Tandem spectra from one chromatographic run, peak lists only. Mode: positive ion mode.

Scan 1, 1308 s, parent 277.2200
<pre>
111.1055 ... 70
123.1012 ... 102
135.1309 ... 714
137.0638 ... 374
139.1809 ... 34
149.1672 ... 492
151.1038 ... 1000
151.8822 ... 94
161.1885 ... 64
163.2039 ... 355
178.1269 ... 58
179.2102 ... 438
180.0232 ... 50
190.1068 ... 53
203.2569 ... 684
205.1694 ... 826
206.2298 ... 86
217.1838 ... 84
222.2597 ... 70
258.7123 ... 134
260.1335 ... 326
</pre>

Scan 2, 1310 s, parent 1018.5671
<pre>
308.2701 ... 81
327.2805 ... 81
493.4881 ... 192
510.5030 ... 31
549.5176 ... 248
585.3357 ... 61
587.6158 ... 36
616.5151 ... 42
670.5006 ... 33
690.5127 ... 46
722.4236 ... 36
741.8325 ... 31
745.9224 ... 42
759.0477 ... 65
777.6472 ... 1000
781.8422 ... 42
833.6892 ... 506
835.6282 ... 35
858.9478 ... 53
870.2123 ... 43
875.6766 ... 38
899.1129 ... 41
901.7363 ... 37
906.9865 ... 56
924.6155 ... 52
933.7737 ... 138
938.8987 ... 64
954.8330 ... 34
958.0836 ... 64
959.1302 ... 35
960.6941 ... 32
974.7794 ... 77
982.4595 ... 65
986.8306 ... 136
1001.1744 ... 342
1001.8790 ... 258
</pre>

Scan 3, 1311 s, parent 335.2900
<pre>
123.1642 ... 1000
135.1418 ... 311
137.1777 ... 733
219.1917 ... 348
223.2814 ... 495
236.2338 ... 197
251.2300 ... 715
261.3046 ... 470
275.3185 ... 483
318.3430 ... 927
</pre>

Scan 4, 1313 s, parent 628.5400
<pre>
460.4114 ... 135
583.5161 ... 1000
598.5400 ... 36
628.5419 ... 636
</pre>

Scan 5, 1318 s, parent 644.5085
<pre>
307.3516 ... 82
334.3585 ... 61
349.3383 ... 34
395.3587 ... 43
406.4121 ... 49
432.4696 ... 105
444.5350 ... 37
446.5233 ... 361
458.5307 ... 42
488.5230 ... 144
489.5633 ... 36
490.5246 ... 316
491.5669 ... 33
507.5369 ... 87
514.6548 ... 57
528.6271 ... 40
531.5399 ... 123
532.5321 ... 1000
544.6224 ... 47
557.6625 ... 40
558.6438 ... 75
571.6472 ... 89
572.5923 ... 93
585.6672 ... 97
588.5536 ... 39
600.6768 ... 780
614.6691 ... 49
626.6327 ... 91
627.6613 ... 30
629.6434 ... 106
</pre>

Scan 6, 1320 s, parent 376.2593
<pre>
163.1825 ... 181
179.2044 ... 134
247.1676 ... 734
274.2928 ... 113
293.3001 ... 1000
302.3542 ... 452
316.3871 ... 197
319.3513 ... 703
320.2350 ... 993
331.3727 ... 206
333.3080 ... 112
359.3830 ... 578
</pre>

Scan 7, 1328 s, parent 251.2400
<pre>
109.1408 ... 309
121.1251 ... 130
123.1585 ... 566
125.1635 ... 236
137.1364 ... 387
137.9736 ... 43
149.1669 ... 293
151.1732 ... 130
152.1937 ... 52
167.1704 ... 1000
168.0522 ... 99
180.2316 ... 71
195.1910 ... 170
208.2287 ... 30
</pre>

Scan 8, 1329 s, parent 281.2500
<pre>
109.1056 ... 133
111.1147 ... 121
113.1552 ... 63
123.1095 ... 182
126.8616 ... 60
141.1532 ... 96
153.1621 ... 45
155.1379 ... 101
169.2166 ... 128
193.2337 ... 117
207.2220 ... 175
211.2440 ... 163
237.2987 ... 54
239.2731 ... 59
245.2991 ... 1000
</pre>

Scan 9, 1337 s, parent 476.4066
<pre>
210.1578 ... 37
365.3823 ... 1000
366.0347 ... 123
</pre>

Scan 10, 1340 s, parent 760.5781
<pre>
117.0909 ... 67
133.0859 ... 464
177.1119 ... 124
184.0731 ... 1000
</pre>

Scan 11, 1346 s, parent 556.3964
<pre>
183.9973 ... 134
215.1771 ... 463
229.2820 ... 288
283.3489 ... 371
284.2557 ... 63
349.1516 ... 68
357.3795 ... 53
371.3966 ... 189
397.3868 ... 62
401.4710 ... 77
403.4845 ... 59
443.4060 ... 74
444.5249 ... 369
453.2192 ... 62
454.4501 ... 88
455.4694 ... 99
468.4553 ... 88
472.4788 ... 72
475.5580 ... 163
481.6625 ... 60
496.4803 ... 109
497.5829 ... 461
498.5976 ... 229
500.4898 ... 59
510.4631 ... 229
511.5236 ... 225
512.4258 ... 85
513.4825 ... 396
521.6161 ... 121
524.6057 ... 73
526.5477 ... 87
537.5978 ... 273
538.5374 ... 1000
539.5267 ... 781
540.5576 ... 59
547.4949 ... 99
</pre>

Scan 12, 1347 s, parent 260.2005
<pre>
101.0643 ... 116
130.0756 ... 130
147.9583 ... 295
149.1393 ... 621
150.1417 ... 387
158.1891 ... 90
161.2088 ... 94
185.9652 ... 619
197.1299 ... 244
215.2353 ... 367
223.0964 ... 49
226.2152 ... 109
227.2888 ... 134
232.1925 ... 1000
</pre>

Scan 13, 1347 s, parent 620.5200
<pre>
309.3601 ... 61
310.3586 ... 43
396.3896 ... 263
508.5122 ... 1000
509.2194 ... 38
611.6966 ... 264
</pre>

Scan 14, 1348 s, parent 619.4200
<pre>
227.2414 ... 42
309.3560 ... 614
310.2725 ... 33
506.5617 ... 41
507.5589 ... 128
581.6135 ... 39
601.7201 ... 61
611.0645 ... 1000
</pre>

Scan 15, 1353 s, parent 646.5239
<pre>
140.1430 ... 56
154.1223 ... 101
155.1247 ... 41
184.0729 ... 62
364.2776 ... 23
379.2688 ... 106
380.2752 ... 164
422.3470 ... 169
423.3497 ... 159
445.3457 ... 30
476.4060 ... 81
477.4096 ... 166
490.3836 ... 22
491.3925 ... 173
492.3992 ... 598
493.4034 ... 26
518.4012 ... 40
519.4106 ... 100
533.3840 ... 30
534.3964 ... 129
534.4663 ... 59
535.4064 ... 405
544.4655 ... 106
556.4695 ... 74
557.4716 ... 663
630.5236 ... 149
646.5184 ... 1000
</pre>

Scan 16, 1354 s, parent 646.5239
<pre>
476.5745 ... 37
491.5620 ... 78
492.5710 ... 104
533.6161 ... 37
534.6001 ... 164
535.5977 ... 141
556.6905 ... 42
557.6660 ... 319
629.8383 ... 92
630.7213 ... 1000
</pre>

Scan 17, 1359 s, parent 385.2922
<pre>
149.1293 ... 39
163.1426 ... 39
203.2568 ... 37
217.2437 ... 120
253.0585 ... 30
259.2373 ... 119
263.2838 ... 61
283.3317 ... 67
287.3610 ... 59
301.2002 ... 119
311.2361 ... 51
325.3924 ... 105
327.3623 ... 44
328.3313 ... 58
329.2812 ... 287
337.3827 ... 43
339.4175 ... 71
343.3781 ... 74
357.4253 ... 46
367.4356 ... 1000
</pre>

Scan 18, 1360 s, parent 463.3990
<pre>
140.1069 ... 21
197.1508 ... 63
309.2760 ... 148
351.2743 ... 392
391.3545 ... 17
463.4001 ... 1000
</pre>

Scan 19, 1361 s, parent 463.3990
<pre>
309.3671 ... 249
351.3825 ... 1000
352.0802 ... 64
405.4971 ... 34
419.5070 ... 33
446.3205 ... 41
</pre>

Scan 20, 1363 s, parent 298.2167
<pre>
99.9937 ... 241
113.0328 ... 482
142.1803 ... 720
144.1816 ... 336
149.1808 ... 203
156.1988 ... 331
191.2180 ... 327
192.8830 ... 1000
198.0262 ... 249
200.0916 ... 241
282.3477 ... 786
</pre>

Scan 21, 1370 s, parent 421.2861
<pre>
155.0103 ... 61
164.1069 ... 50
200.1067 ... 52
201.1145 ... 41
202.1224 ... 148
220.1695 ... 369
258.1851 ... 679
266.2842 ... 545
267.2876 ... 203
376.2599 ... 28
404.2584 ... 84
421.2856 ... 1000
</pre>

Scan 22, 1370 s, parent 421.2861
<pre>
127.1336 ... 59
139.1339 ... 66
155.0645 ... 649
155.8062 ... 51
164.1866 ... 279
191.2130 ... 32
200.1932 ... 204
201.2313 ... 122
202.2192 ... 540
221.2454 ... 123
257.2715 ... 122
293.3215 ... 38
299.2798 ... 139
305.3404 ... 37
365.4311 ... 371
376.4521 ... 536
385.4735 ... 173
389.6900 ... 52
402.4930 ... 137
404.4525 ... 1000
405.8370 ... 35
</pre>

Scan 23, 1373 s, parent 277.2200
<pre>
123.1610 ... 130
135.1354 ... 392
149.1554 ... 279
151.1701 ... 290
155.1691 ... 32
161.1676 ... 426
165.1754 ... 407
175.2062 ... 1000
175.9229 ... 68
191.2304 ... 68
203.2585 ... 719
260.0151 ... 134
</pre>

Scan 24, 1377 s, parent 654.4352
<pre>
184.1941 ... 42
285.2546 ... 255
341.3600 ... 1000
342.2036 ... 87
541.7085 ... 81
542.6804 ... 67
553.4606 ... 594
593.6287 ... 39
594.6099 ... 93
595.6091 ... 41
596.7761 ... 98
598.2325 ... 50
608.4922 ... 102
609.5723 ... 823
618.4886 ... 31
635.9662 ... 64
636.8408 ... 173
637.7779 ... 92
645.8410 ... 44
</pre>

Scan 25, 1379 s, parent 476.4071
<pre>
347.2619 ... 48
363.3831 ... 229
364.4096 ... 624
403.3080 ... 507
419.4288 ... 37
420.3589 ... 130
431.4186 ... 60
459.4532 ... 1000
460.5604 ... 77
467.9394 ... 445
</pre>

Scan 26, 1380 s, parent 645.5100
<pre>
156.1382 ... 12
377.2534 ... 9
378.2600 ... 14
489.3792 ... 25
490.3858 ... 211
491.3889 ... 17
532.3845 ... 61
533.3893 ... 110
645.5142 ... 1000
</pre>

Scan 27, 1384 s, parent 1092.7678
<pre>
309.3543 ... 531
335.3587 ... 45
353.3509 ... 97
441.4895 ... 78
767.7661 ... 50
1074.9854 ... 75
1076.0144 ... 1000
</pre>

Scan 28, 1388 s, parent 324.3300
<pre>
85.0966 ... 34
212.1946 ... 341
240.2716 ... 363
266.3216 ... 215
279.2820 ... 109
280.1132 ... 40
297.2937 ... 34
306.3776 ... 1000
307.3484 ... 264
</pre>

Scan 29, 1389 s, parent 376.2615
<pre>
250.2797 ... 66
286.1094 ... 41
300.3549 ... 31
302.3672 ... 197
316.3680 ... 48
318.3954 ... 31
320.3322 ... 362
331.4065 ... 40
332.6700 ... 39
347.8472 ... 33
358.4010 ... 1000
359.3922 ... 138
</pre>

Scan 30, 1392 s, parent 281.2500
<pre>
95.1272 ... 194
99.1037 ... 87
109.1192 ... 227
123.1331 ... 406
137.1769 ... 427
139.8563 ... 59
141.1463 ... 125
151.1532 ... 496
152.0142 ... 69
179.2323 ... 557
197.2521 ... 1000
198.1607 ... 72
221.2256 ... 177
265.2023 ... 71
</pre>

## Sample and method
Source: Homo sapiens
Acquired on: LTQ Orbitrap Velos
Preparation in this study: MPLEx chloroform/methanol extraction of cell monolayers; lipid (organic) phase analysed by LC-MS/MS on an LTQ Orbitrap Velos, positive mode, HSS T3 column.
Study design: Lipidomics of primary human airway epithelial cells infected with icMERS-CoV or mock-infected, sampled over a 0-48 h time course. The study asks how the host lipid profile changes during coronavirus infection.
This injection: material: primary human airway epithelial cells; method: lipidomics LC-MS/MS positive mode, HSS T3 column, LTQ Orbitrap Velos; time: 12 h; treatment: mock infection
Project: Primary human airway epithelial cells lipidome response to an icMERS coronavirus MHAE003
